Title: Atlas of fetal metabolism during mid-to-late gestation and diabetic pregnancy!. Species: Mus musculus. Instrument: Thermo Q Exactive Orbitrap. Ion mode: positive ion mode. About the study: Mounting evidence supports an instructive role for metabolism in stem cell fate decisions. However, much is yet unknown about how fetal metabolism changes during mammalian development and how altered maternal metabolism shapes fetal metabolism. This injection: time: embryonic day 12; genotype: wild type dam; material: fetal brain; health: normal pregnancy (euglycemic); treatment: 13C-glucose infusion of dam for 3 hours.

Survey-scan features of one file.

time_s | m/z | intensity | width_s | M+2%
1098 | 705.8355 | 5.1e4 | 27 | -
1098 | 738.8083 | 4.8e4 | 30 | -
1098 | 778.8266 | 4.7e4 | 30 | -
1098 | 147.9975 | 4.5e4 | 24 | -
1098 | 685.8263 | 4.5e4 | 27 | -
1098 | 747.8264 | 4.3e4 | 27 | -
1098 | 906.7724 | 3.8e4 | 27 | -
1098 | 895.7819 | 3.5e4 | 23 | -
1098 | 116.0817 | 3.5e4 | 44 | -
1098 | 508.8446 | 3.3e4 | 34 | -
1098 | 552.8081 | 2.9e4 | 34 | -
1098 | 831.8090 | 2.6e4 | 23 | -
1098 | 166.9742 | 2.3e4 | 30 | -
1098 | 801.3106 | 1.4e4 | 20 | -
1098 | 186.9559 | 1.3e4 | 20 | -
1098 | 843.3012 | 1.1e4 | 23 | -
1098 | 833.7814 | 1.1e4 | 17 | -
1098 | 234.9553 | 1.1e4 | 20 | -
1098 | 790.3191 | 1.1e4 | 17 | -
1098 | 219.0981 | 7.3e3 | 40 | -
1098 | 82.0266 | 6.8e3 | 13 | -
1098 | 70.3156 | 6.3e3 | 13 | -
1102 | 464.8807 | 1.1e5 | 34 | -
1102 | 128.9912 | 7.4e4 | 17 | -
1102 | 128.9385 | 3.9e4 | 20 | -
1102 | 601.8446 | 3.6e4 | 30 | -
1102 | 180.9633 | 3.2e4 | 48 | -
1102 | 169.0027 | 2.9e4 | 20 | -
1102 | 168.9379 | 2.6e4 | 24 | -
1102 | 168.9394 | 2.4e4 | 20 | -
1102 | 250.9319 | 2.3e4 | 54 | -
1102 | 104.0083 | 2.1e4 | 24 | -
1102 | 128.9596 | 2.1e4 | 17 | -
1102 | 257.0983 | 1.7e4 | 41 | -
1102 | 128.9329 | 1.5e4 | 20 | -
1102 | 128.9637 | 1.0e4 | 14 | -
1102 | 917.7623 | 9.6e3 | 20 | -
1102 | 168.9363 | 9.3e3 | 24 | -
1102 | 211.9511 | 8.8e3 | 14 | -
1102 | 592.7995 | 7.6e3 | 20 | -
1102 | 497.8533 | 7.5e3 | 23 | -
1102 | 113.0709 | 6.4e3 | 289 | -
1105 | 128.9367 | 7.7e4 | 20 | -
1105 | 128.9931 | 4.6e4 | 24 | -
1105 | 128.9478 | 3.5e4 | 24 | -
1105 | 168.9206 | 3.1e4 | 24 | -
1105 | 168.8868 | 2.9e4 | 27 | -
1105 | 128.9721 | 2.9e4 | 17 | -
1105 | 216.0656 | 2.2e4 | 51 | -
1105 | 850.7854 | 1.9e4 | 14 | -
1105 | 766.8034 | 1.9e4 | 17 | -
1105 | 808.7950 | 1.8e4 | 14 | -
1105 | 892.7783 | 1.3e4 | 20 | -
1105 | 735.8036 | 1.2e4 | 17 | -
1105 | 234.8762 | 9.5e3 | 17 | -
1105 | 903.7672 | 9.2e3 | 27 | -
1105 | 945.7592 | 6.9e3 | 14 | -
1109 | 816.7823 | 2.4e4 | 14 | -
1109 | 682.8225 | 2.2e4 | 14 | -
1109 | 670.8000 | 1.9e4 | 14 | -
1109 | 724.8131 | 1.8e4 | 14 | -
1109 | 640.8316 | 1.7e4 | 14 | -
1109 | 713.8224 | 1.6e4 | 14 | -
1112 | 250.8905 | 2.5e5 | 17 | -
1112 | 312.8905 | 1.4e5 | 17 | -
1112 | 290.8828 | 1.1e5 | 14 | -
1112 | 334.8723 | 9.7e4 | 14 | -
1112 | 542.8547 | 6.2e4 | 14 | -
1112 | 396.8725 | 5.9e4 | 21 | -
1112 | 356.8541 | 4.9e4 | 17 | -
1112 | 374.8906 | 4.3e4 | 17 | -
1112 | 648.8184 | 4.0e4 | 14 | -
1112 | 732.8002 | 3.3e4 | 14 | -
1112 | 418.8547 | 3.3e4 | 14 | -
1112 | 564.8367 | 3.3e4 | 17 | -
1112 | 268.9010 | 3.2e4 | 21 | -
1112 | 480.8545 | 2.9e4 | 17 | -
1112 | 502.8365 | 2.8e4 | 11 | -
1112 | 396.8465 | 2.5e4 | 17 | -
1112 | 626.8362 | 2.4e4 | 11 | -
1112 | 84.9115 | 2.3e4 | 31 | -
1112 | 224.9115 | 2.1e4 | 31 | -
1112 | 458.8725 | 2.0e4 | 17 | -
1112 | 252.8887 | 1.6e4 | 17 | -
1116 | 228.9088 | 7.4e4 | 21 | -
1116 | 290.9087 | 7.0e4 | 17 | -
1116 | 186.9174 | 5.0e4 | 21 | -
1116 | 558.8285 | 4.8e4 | 14 | -
1116 | 112.9797 | 1.6e4 | 27 | -
1116 | 228.0057 | 1.1e4 | 41 | -
1116 | 86.9089 | 9.3e3 | 21 | -
1119 | 266.8644 | 2.1e5 | 17 | -
1119 | 328.8644 | 1.1e5 | 17 | -
1119 | 306.8568 | 6.5e4 | 17 | -
1119 | 350.8463 | 5.7e4 | 17 | -
1119 | 412.8465 | 4.3e4 | 17 | -
1119 | 574.8024 | 4.3e4 | 17 | -
1119 | 268.8625 | 3.0e4 | 20 | -
1119 | 144.8805 | 2.8e4 | 24 | -
1119 | 390.8646 | 2.6e4 | 17 | -
1119 | 388.8019 | 1.8e4 | 14 | -
1119 | 144.9329 | 1.7e4 | 27 | -
1119 | 330.8622 | 1.5e4 | 14 | -
1119 | 222.9163 | 1.4e4 | 17 | -
1119 | 202.9170 | 9.5e3 | 14 | -
1122 | 122.9452 | 2.3e5 | 34 | -
1122 | 202.8912 | 9.8e4 | 30 | -
1122 | 306.8827 | 8.4e4 | 30 | -
1122 | 244.8826 | 8.1e4 | 30 | -
1122 | 80.9541 | 7.4e4 | 38 | -
1122 | 322.8307 | 5.9e4 | 24 | -
1122 | 590.7765 | 5.5e4 | 24 | -
1122 | 366.8202 | 5.5e4 | 20 | -
1122 | 428.8204 | 4.2e4 | 24 | -
1122 | 160.8461 | 3.6e4 | 14 | -
1122 | 612.7581 | 3.0e4 | 14 | -
1122 | 144.9071 | 2.5e4 | 20 | -
1122 | 272.0317 | 2.4e4 | 41 | -
1122 | 156.9449 | 2.4e4 | 34 | -
1122 | 528.7763 | 2.0e4 | 20 | -
1122 | 712.7133 | 2.0e4 | 17 | -
1122 | 490.8205 | 1.9e4 | 27 | -
1122 | 812.6686 | 1.8e4 | 13 | -
1122 | 592.7743 | 1.6e4 | 17 | -
1122 | 144.9319 | 1.6e4 | 17 | -
1122 | 284.8748 | 1.5e4 | 30 | -
1122 | 246.8809 | 1.3e4 | 24 | -
1122 | 178.9022 | 1.3e4 | 34 | -
1122 | 308.8805 | 1.3e4 | 27 | -
1122 | 78.9483 | 1.1e4 | 27 | -
1122 | 368.8181 | 1.1e4 | 20 | -
1122 | 78.9375 | 1.0e4 | 24 | -
1122 | 324.8285 | 9.1e3 | 20 | -
1126 | 344.8383 | 1.5e5 | 27 | -
1126 | 628.7323 | 3.3e4 | 24 | -
1126 | 160.9541 | 3.1e4 | 31 | -
1126 | 728.6877 | 3.0e4 | 24 | -
1126 | 176.8110 | 2.8e4 | 31 | -
1126 | 160.8806 | 2.7e4 | 31 | -
1126 | 421.1715 | 2.6e4 | 82 | -
1126 | 124.9434 | 2.2e4 | 30 | -
1126 | 690.7312 | 1.8e4 | 24 | -
1126 | 404.7759 | 1.7e4 | 24 | -
1126 | 466.7761 | 1.3e4 | 24 | -
1126 | 630.7301 | 1.2e4 | 20 | -
1126 | 136.9458 | 1.1e4 | 41 | -
1126 | 790.6878 | 1.1e4 | 24 | -
1129 | 282.8383 | 2.8e5 | 31 | -
1129 | 444.7943 | 8.3e4 | 27 | -
1129 | 277.0936 | 7.4e4 | 82 | -
1129 | 382.7942 | 6.8e4 | 27 | -
1129 | 160.8776 | 5.2e4 | 31 | -
1129 | 406.8386 | 4.5e4 | 27 | -
1129 | 160.8937 | 3.9e4 | 24 | -
1129 | 160.9077 | 3.3e4 | 24 | -
1129 | 346.8362 | 3.1e4 | 27 | -
1129 | 608.7482 | 3.0e4 | 27 | -
1129 | 384.7919 | 2.4e4 | 24 | -
1129 | 446.7920 | 2.3e4 | 27 | -
1129 | 273.0723 | 1.7e4 | 45 | -
1129 | 420.7500 | 1.7e4 | 31 | -
1129 | 260.8978 | 1.4e4 | 38 | -
1129 | 683.6927 | 1.4e4 | 38 | -
1129 | 928.5988 | 1.4e4 | 27 | -
1129 | 582.7058 | 1.3e4 | 27 | -
1129 | 78.9635 | 1.2e4 | 34 | -
1129 | 882.5707 | 1.1e4 | 41 | -
1129 | 78.9746 | 1.0e4 | 31 | -
1129 | 566.7319 | 1.0e4 | 13 | -
1129 | 602.7147 | 9.9e3 | 24 | -
1129 | 351.1298 | 9.3e3 | 93 | -
1129 | 830.6407 | 9.2e3 | 20 | -
1129 | 653.6915 | 9.1e3 | 34 | -
1132 | 322.8565 | 2.8e5 | 24 | 21
1132 | 360.8122 | 2.8e5 | 24 | 29
1132 | 460.7681 | 1.3e5 | 27 | -
1132 | 422.8124 | 1.2e5 | 24 | -
1132 | 243.9796 | 1.0e5 | 45 | -
1132 | 522.7684 | 9.6e4 | 24 | -
1132 | 606.7503 | 7.8e4 | 31 | -
1132 | 176.8997 | 7.6e4 | 24 | -
1132 | 398.7682 | 7.4e4 | 27 | -
1132 | 284.8364 | 6.9e4 | 27 | -
1132 | 176.9384 | 6.3e4 | 27 | -
1132 | 354.7782 | 5.9e4 | 24 | -
1132 | 232.0394 | 5.8e4 | 68 | -
1132 | 176.8137 | 5.5e4 | 17 | -
1132 | 338.8044 | 5.5e4 | 27 | -
1132 | 644.7060 | 5.0e4 | 38 | 51
1132 | 94.9396 | 4.8e4 | 27 | -
1132 | 94.9052 | 4.6e4 | 17 | -
1132 | 506.7946 | 4.6e4 | 27 | -
1132 | 176.8828 | 4.1e4 | 21 | -
1132 | 172.9188 | 4.0e4 | 72 | -
1132 | 94.9190 | 3.9e4 | 27 | -
1132 | 560.7240 | 3.8e4 | 34 | 40
1132 | 222.9009 | 3.5e4 | 27 | -
1132 | 424.8101 | 3.4e4 | 24 | -
1132 | 722.6790 | 3.1e4 | 38 | -
1132 | 544.7503 | 3.0e4 | 31 | -
1132 | 176.8516 | 2.9e4 | 17 | -
1132 | 400.7661 | 2.8e4 | 24 | -
1132 | 844.6173 | 2.4e4 | 31 | 58
1132 | 94.9330 | 2.3e4 | 27 | -
1132 | 356.7762 | 2.1e4 | 21 | -
1132 | 98.9259 | 2.1e4 | 31 | -
1132 | 176.8845 | 2.1e4 | 27 | -
1132 | 482.7506 | 2.0e4 | 24 | -
1132 | 806.6616 | 1.9e4 | 27 | -
1132 | 626.7240 | 1.8e4 | 24 | -
1132 | 178.8981 | 1.8e4 | 21 | -
1132 | 89.0688 | 1.8e4 | 34 | -
1132 | 245.9780 | 1.7e4 | 34 | -
1132 | 944.5734 | 1.6e4 | 34 | -
1132 | 340.8024 | 1.5e4 | 24 | -
1132 | 508.7924 | 1.5e4 | 24 | -
1132 | 81.9881 | 1.4e4 | 27 | -
1132 | 782.6165 | 1.3e4 | 38 | -
1132 | 302.8083 | 1.3e4 | 17 | -
1132 | 546.7481 | 1.3e4 | 17 | -
1132 | 138.9365 | 1.2e4 | 21 | -
1132 | 212.9110 | 1.2e4 | 27 | -
1132 | 249.9447 | 1.2e4 | 72 | -
1132 | 408.8367 | 1.2e4 | 20 | -
1132 | 250.1555 | 1.2e4 | 28 | -
1132 | 112.9311 | 1.2e4 | 96 | -
1132 | 236.8371 | 1.1e4 | 17 | -
1132 | 300.8490 | 1.1e4 | 17 | -
1132 | 708.7034 | 9.8e3 | 31 | -
1132 | 633.7144 | 9.8e3 | 38 | -
1132 | 784.6470 | 9.6e3 | 31 | -
1132 | 138.9627 | 8.9e3 | 21 | -
1132 | 775.6602 | 8.5e3 | 21 | -
1132 | 698.6347 | 8.0e3 | 51 | -
1132 | 96.9381 | 7.5e3 | 21 | -
1136 | 314.7859 | 2.5e5 | 21 | -
1136 | 238.8747 | 2.4e5 | 24 | -
1136 | 438.7863 | 1.6e5 | 21 | -
1136 | 180.8708 | 1.2e5 | 27 | -
1136 | 288.0055 | 1.1e5 | 62 | 19
1136 | 622.7241 | 1.1e5 | 27 | 42
1136 | 234.8389 | 1.1e5 | 21 | -
1136 | 79.9900 | 1.1e5 | 24 | -
1136 | 378.7840 | 1.1e5 | 21 | -
1136 | 476.7421 | 9.7e4 | 24 | -
1136 | 316.7840 | 8.4e4 | 21 | -
1136 | 538.7422 | 7.5e4 | 24 | -
1136 | 638.6979 | 7.0e4 | 31 | -
1136 | 176.8666 | 7.0e4 | 21 | -
1136 | 198.9221 | 6.7e4 | 65 | -
1136 | 660.6798 | 6.1e4 | 34 | 48
1136 | 240.8727 | 5.3e4 | 27 | -
1136 | 176.8684 | 5.0e4 | 21 | -
1136 | 440.7841 | 4.9e4 | 24 | -
1136 | 462.7660 | 4.6e4 | 24 | -
1136 | 414.7422 | 4.4e4 | 24 | -
1136 | 478.7401 | 4.4e4 | 24 | -
1136 | 640.6961 | 3.7e4 | 31 | -
1136 | 176.9365 | 3.7e4 | 31 | -
1136 | 524.7665 | 3.5e4 | 24 | -
1136 | 744.6614 | 3.2e4 | 38 | 59
1136 | 760.6354 | 3.2e4 | 52 | 68
1136 | 370.7521 | 2.9e4 | 21 | -
1136 | 706.7056 | 2.8e4 | 27 | -
1136 | 540.7402 | 2.7e4 | 52 | -
1136 | 676.6535 | 2.7e4 | 55 | -
1136 | 164.8970 | 2.7e4 | 31 | -
1136 | 254.8640 | 2.5e4 | 72 | -
1136 | 738.6527 | 2.3e4 | 51 | -
1136 | 822.6358 | 2.3e4 | 27 | -
1136 | 576.6977 | 2.3e4 | 51 | -
1136 | 176.8646 | 2.1e4 | 27 | -
1136 | 724.6791 | 2.1e4 | 28 | 61
1136 | 280.8265 | 2.1e4 | 21 | -
1136 | 860.5914 | 2.1e4 | 31 | -
1136 | 216.9085 | 1.8e4 | 72 | -
1136 | 642.6984 | 1.7e4 | 48 | -
1136 | 740.6519 | 1.5e4 | 24 | -
1136 | 692.6795 | 1.5e4 | 35 | -
1136 | 240.8854 | 1.4e4 | 34 | -
1136 | 342.8262 | 1.4e4 | 13 | -
1136 | 946.5706 | 1.4e4 | 27 | -
1136 | 684.6913 | 1.4e4 | 21 | -
1136 | 178.8646 | 1.4e4 | 21 | -
1136 | 220.8632 | 1.4e4 | 20 | -
1136 | 318.7821 | 1.3e4 | 13 | -
1136 | 436.7231 | 1.2e4 | 24 | -
1136 | 578.6958 | 1.2e4 | 55 | -
1136 | 351.0977 | 1.2e4 | 27 | -
1136 | 842.6104 | 1.2e4 | 38 | -
1136 | 498.7240 | 1.2e4 | 45 | -
1136 | 372.7504 | 1.2e4 | 17 | -
1136 | 176.8596 | 1.1e4 | 17 | -
1136 | 691.6791 | 1.1e4 | 38 | -
1136 | 800.5880 | 1.1e4 | 35 | -
1136 | 694.6820 | 1.1e4 | 31 | -
1136 | 682.6608 | 1.0e4 | 48 | -
1136 | 702.6691 | 9.5e3 | 38 | -
1136 | 753.6471 | 9.1e3 | 34 | -
1136 | 922.5907 | 8.9e3 | 17 | -
1136 | 764.6352 | 8.9e3 | 27 | -
1136 | 676.7043 | 8.5e3 | 24 | -
1139 | 176.8479 | 5.9e4 | 24 | -
1139 | 94.9205 | 3.9e4 | 21 | -
1139 | 137.9798 | 3.4e4 | 96 | -
1139 | 194.8762 | 3.2e4 | 82 | -
1139 | 176.9030 | 2.9e4 | 27 | -
1139 | 94.9060 | 1.9e4 | 21 | -
1139 | 416.7401 | 1.8e4 | 21 | -
1139 | 198.8978 | 1.7e4 | 24 | -
1139 | 143.9263 | 1.5e4 | 21 | -
1139 | 862.5899 | 1.5e4 | 31 | -
1139 | 678.6518 | 1.3e4 | 55 | -
1139 | 178.8456 | 1.3e4 | 21 | -
1139 | 824.6338 | 1.3e4 | 24 | -
1139 | 176.8620 | 1.3e4 | 17 | -
1139 | 250.0051 | 1.2e4 | 45 | -
1139 | 176.8419 | 1.2e4 | 24 | -
1139 | 838.6097 | 1.1e4 | 51 | -
1139 | 278.0972 | 1.1e4 | 76 | -
1139 | 350.0057 | 1.0e4 | 62 | -
1139 | 960.5460 | 1.0e4 | 28 | -
1139 | 798.5905 | 1.0e4 | 51 | -
1139 | 200.9203 | 1.0e4 | 45 | -
1139 | 138.9005 | 9.4e3 | 13 | -
1139 | 603.7136 | 8.9e3 | 24 | -
1139 | 187.0724 | 8.7e3 | 24 | -
1139 | 876.5648 | 8.0e3 | 41 | -
1139 | 159.9582 | 8.0e3 | 31 | -
1139 | 610.7009 | 7.1e3 | 48 | -
1143 | 160.9091 | 2.1e4 | 31 | -
1143 | 250.0630 | 9.0e3 | 34 | -
1143 | 611.7008 | 8.4e3 | 55 | -
1146 | 153.9572 | 2.5e4 | 93 | -
1146 | 652.6917 | 9.9e3 | 34 | -
1150 | 157.9790 | 1.6e4 | 79 | -
1150 | 279.0919 | 1.0e4 | 76 | -
1153 | 118.1201 | 6.6e3 | 215 | -
1157 | 145.0966 | 5.6e3 | 14 | -
1160 | 600.7090 | 5.0e3 | 27 | -
1164 | 212.0107 | 3.2e4 | 27 | -
1164 | 198.0062 | 5.6e3 | 27 | -
1164 | 201.1589 | 5.0e3 | 170 | -
1164 | 118.0501 | 4.6e3 | 31 | -
1167 | 592.7221 | 5.4e3 | 27 | -
1167 | 619.6872 | 5.4e3 | 24 | -
1167 | 546.7481 | 5.2e3 | 17 | -
1167 | 342.1685 | 4.6e3 | 27 | -
1170 | 418.7542 | 1.1e4 | 34 | -
1170 | 250.0073 | 8.7e3 | 38 | -
1170 | 228.8848 | 6.1e3 | 20 | -
1170 | 568.7097 | 5.9e3 | 34 | -
1170 | 220.1768 | 5.7e3 | 198 | -
1170 | 200.1638 | 5.4e3 | 149 | -
1174 | 336.8090 | 1.9e4 | 38 | -
1174 | 212.1209 | 9.7e3 | 66 | -
1174 | 190.1432 | 6.5e3 | 212 | -
1174 | 500.6991 | 5.9e3 | 24 | -
1174 | 200.1274 | 5.2e3 | 24 | -
1177 | 387.9615 | 7.6e3 | 62 | -
1177 | 292.8290 | 5.7e3 | 27 | -
1177 | 256.8617 | 4.8e3 | 20 | -
1177 | 118.0905 | 4.2e3 | 111 | -
1180 | 234.8644 | 2.0e4 | 34 | -
1180 | 290.8308 | 1.4e4 | 38 | -
1180 | 212.0736 | 1.4e4 | 76 | -
1180 | 332.7874 | 1.3e4 | 34 | -
1180 | 372.7765 | 1.1e4 | 38 | -
1180 | 454.7226 | 9.1e3 | 38 | -
1180 | 520.6920 | 8.4e3 | 27 | -
1180 | 536.6665 | 6.5e3 | 24 | -
1180 | 374.7741 | 5.3e3 | 20 | -
1180 | 271.2257 | 5.2e3 | 48 | -
1180 | 298.8533 | 4.7e3 | 13 | -
1180 | 151.0860 | 4.6e3 | 111 | -
1180 | 150.0262 | 4.6e3 | 52 | -
1184 | 250.8424 | 2.6e4 | 38 | -
1184 | 332.8406 | 1.2e4 | 34 | -
1184 | 320.8354 | 1.2e4 | 45 | -
1184 | 438.7487 | 9.9e3 | 34 | -
1184 | 212.8512 | 9.5e3 | 34 | -
1184 | 402.7807 | 6.1e3 | 31 | -
1184 | 252.8402 | 5.9e3 | 17 | -
1184 | 101.0710 | 5.4e3 | 34 | -
1184 | 280.8431 | 5.1e3 | 20 | -
1187 | 274.8572 | 1.8e4 | 24 | -
1187 | 316.8140 | 1.6e4 | 24 | -
1187 | 356.8023 | 1.3e4 | 27 | -
1187 | 250.8958 | 1.2e4 | 31 | -
1187 | 236.8626 | 8.9e3 | 48 | -
1187 | 422.7743 | 7.7e3 | 21 | -
1187 | 118.0502 | 6.3e3 | 198 | -
1187 | 504.7184 | 6.1e3 | 14 | -
1187 | 212.9110 | 5.8e3 | 14 | -
1187 | 239.1480 | 5.5e3 | 208 | -
1191 | 152.9196 | 2.8e4 | 82 | -
1191 | 238.8903 | 1.8e4 | 31 | -
1191 | 410.8177 | 1.1e4 | 21 | -
1191 | 372.8621 | 8.9e3 | 21 | -
1191 | 428.8205 | 8.8e3 | 21 | -
